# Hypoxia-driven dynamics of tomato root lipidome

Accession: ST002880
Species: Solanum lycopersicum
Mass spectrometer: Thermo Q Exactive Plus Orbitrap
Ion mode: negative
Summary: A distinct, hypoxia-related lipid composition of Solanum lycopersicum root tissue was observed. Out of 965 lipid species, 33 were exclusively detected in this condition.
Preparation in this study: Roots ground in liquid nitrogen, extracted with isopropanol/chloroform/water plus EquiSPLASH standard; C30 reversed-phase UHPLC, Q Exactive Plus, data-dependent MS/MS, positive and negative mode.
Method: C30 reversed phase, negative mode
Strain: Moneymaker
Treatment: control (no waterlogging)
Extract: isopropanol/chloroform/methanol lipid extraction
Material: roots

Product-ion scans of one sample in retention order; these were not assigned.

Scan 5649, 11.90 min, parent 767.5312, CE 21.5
• 96.9091;24
• 255.2333;135
• 277.2168;229
• 278.2212;134
• 279.2329;486
• 280.2362;219
• 281.2481;244
• 282.2511;164
• 511.2928;105
• 767.5349;999

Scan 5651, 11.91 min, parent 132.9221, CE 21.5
• 100.9322;60
• 115.9194;999
• 116.9194;49
• 132.9222;205

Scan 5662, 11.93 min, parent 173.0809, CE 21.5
• 59.0123;78
• 70.9396;345
• 70.9438;136
• 111.0801;528
• 115.9193;113
• 122.0129;80
• 147.8696;77
• 173.0809;999

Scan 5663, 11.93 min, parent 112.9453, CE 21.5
• 68.9942;999

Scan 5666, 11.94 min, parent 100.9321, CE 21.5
• 94.0763;16
• 100.9321;999

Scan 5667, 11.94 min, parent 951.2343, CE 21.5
• 74.9893;24
• 91.0205;771
• 92.9998;36
• 149.0081;60
• 165.0398;999
• 219.2238;36
• 223.0279;457
• 239.0594;376
• 297.0468;111
• 313.0778;82

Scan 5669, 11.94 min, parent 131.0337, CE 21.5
• 85.0642;400
• 87.0434;746
• 99.9244;397
• 113.9247;999
• 131.0333;293

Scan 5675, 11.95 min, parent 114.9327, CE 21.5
• 68.9942;430
• 97.9297;94
• 99.9243;702
• 114.9327;999

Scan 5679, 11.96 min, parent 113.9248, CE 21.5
• 59.0485;39
• 68.9942;999
• 69.9975;798
• 70.8837;30
• 97.9298;93
• 113.9248;791

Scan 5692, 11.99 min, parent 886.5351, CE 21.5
• 100.9321;135
• 115.9193;438
• 158.9743;999

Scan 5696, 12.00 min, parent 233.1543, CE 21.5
• 215.0638;17
• 227.7757;14
• 233.1541;999

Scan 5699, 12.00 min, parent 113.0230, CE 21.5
• 68.9942;999

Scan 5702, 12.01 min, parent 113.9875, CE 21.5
• 68.9942;999
• 69.9975;763
• 97.9296;99
• 113.9873;176

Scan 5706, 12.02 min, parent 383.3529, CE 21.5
• 337.3478;6
• 383.3529;999

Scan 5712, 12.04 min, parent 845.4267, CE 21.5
• 63.0347;32
• 66.0020;40
• 93.9388;56
• 318.9659;38
• 327.3513;39
• 754.3856;73
• 809.4091;46
• 827.4259;127
• 845.4257;999

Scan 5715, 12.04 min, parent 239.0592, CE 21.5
• 62.8834;47
• 195.1380;302
• 223.0278;999

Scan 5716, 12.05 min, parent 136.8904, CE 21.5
• 93.0330;213
• 109.1162;56
• 118.8982;58
• 136.8906;999

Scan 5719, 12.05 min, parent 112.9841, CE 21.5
• 68.9942;999
• 112.9842;100

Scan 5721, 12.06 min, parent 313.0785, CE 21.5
• 69.9794;57
• 70.9604;308
• 75.0072;100
• 91.0206;999
• 166.1914;56
• 297.0449;61

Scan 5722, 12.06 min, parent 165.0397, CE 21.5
• 87.0735;131
• 109.0730;115
• 121.0280;311
• 149.0084;999
• 165.0404;651

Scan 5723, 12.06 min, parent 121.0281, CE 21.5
• 53.9967;40
• 94.0285;64
• 94.2629;40
• 97.2655;87
• 100.1855;33
• 112.5322;46
• 121.0281;999

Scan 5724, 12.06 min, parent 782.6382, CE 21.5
• 197.8003;20
• 289.2429;23
• 458.9391;21
• 722.6168;999
• 722.7449;44
• 744.1619;27

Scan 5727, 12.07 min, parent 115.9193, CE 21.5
• 70.8979;22
• 99.9243;106
• 115.9193;999

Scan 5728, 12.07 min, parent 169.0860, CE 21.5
• 50.7419;72
• 66.3418;60
• 71.2067;273
• 71.2108;151
• 94.7334;63
• 116.2108;61
• 125.0596;121
• 125.0959;999
• 169.0858;362

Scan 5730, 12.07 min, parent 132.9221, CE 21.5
• 100.9319;69
• 115.9193;999
• 116.9194;35
• 132.9222;190

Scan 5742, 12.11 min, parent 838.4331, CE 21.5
• 69.0062;999
• 69.0104;464
• 87.0125;54
• 141.9589;61
• 231.1260;54
• 279.2318;73
• 299.3402;56
• 348.7714;56
• 373.4211;60
• 540.1799;103
• 597.0690;62
• 778.3883;259
• 820.4251;205
• 838.4349;764

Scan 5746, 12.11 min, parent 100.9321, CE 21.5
• 76.9188;17
• 100.9321;999

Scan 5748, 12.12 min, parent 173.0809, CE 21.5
• 59.0122;123
• 87.0096;61
• 111.0800;584
• 173.0810;999

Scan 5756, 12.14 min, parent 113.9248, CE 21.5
• 52.0497;69
• 53.0155;58
• 68.9942;624
• 69.9975;675
• 80.8713;56
• 97.9301;84
• 113.9248;999

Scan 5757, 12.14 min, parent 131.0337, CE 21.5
• 67.0195;170
• 85.0641;250
• 87.0435;850
• 99.9245;244
• 113.9247;999
• 131.0334;261
